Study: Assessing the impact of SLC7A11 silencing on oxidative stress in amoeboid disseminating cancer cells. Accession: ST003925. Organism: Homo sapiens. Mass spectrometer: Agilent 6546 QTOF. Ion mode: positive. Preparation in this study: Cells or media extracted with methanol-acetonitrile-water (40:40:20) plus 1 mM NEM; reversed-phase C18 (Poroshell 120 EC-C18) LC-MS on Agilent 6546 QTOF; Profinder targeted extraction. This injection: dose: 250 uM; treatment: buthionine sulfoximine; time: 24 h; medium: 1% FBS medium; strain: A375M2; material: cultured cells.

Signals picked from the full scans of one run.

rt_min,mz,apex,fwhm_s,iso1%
8.84,144.101,9.4e3,4,-
8.84,643.378,9.0e3,5,33
8.84,988.120,8.2e3,4,-
8.84,727.799,5.3e3,9,-
8.84,642.737,4.1e3,69,-
8.86,118.947,6.5e3,63,-
8.86,145.049,4.2e3,17,-
8.86,266.927,4.2e3,42,-
8.87,180.929,1.7e4,65,-
8.87,214.927,1.7e4,51,-
8.87,868.549,1.6e4,6,51
8.87,295.127,1.3e4,5,-
8.87,299.060,7.1e3,23,-
8.87,121.050,6.5e3,39,-
8.87,207.923,5.7e3,41,-
8.87,296.916,5.5e3,58,-
8.87,380.867,4.4e3,63,-
8.89,133.076,2.3e4,5,-
8.89,315.203,1.9e4,5,44
8.89,469.007,9.1e3,26,-
8.89,286.200,7.3e3,5,-
8.89,198.917,5.8e3,42,-
8.89,548.371,4.7e3,18,-
8.89,334.727,4.6e3,16,-
8.89,626.763,4.5e3,8,-
8.89,183.112,4.3e3,5,-
8.89,256.099,4.2e3,17,-
8.89,665.374,4.1e3,5,-
8.91,209.091,2.0e4,26,15
8.91,197.128,1.9e4,7,-
8.91,541.346,1.4e4,6,34
8.91,325.186,7.0e3,4,-
8.91,553.332,5.7e3,7,-
8.91,365.917,5.4e3,8,-
8.91,199.940,4.4e3,66,-
8.91,156.065,4.4e3,28,-
8.91,574.839,4.1e3,24,-
8.91,874.097,4.1e3,7,-
8.92,456.792,2.0e4,7,57
8.92,844.434,1.4e4,10,-
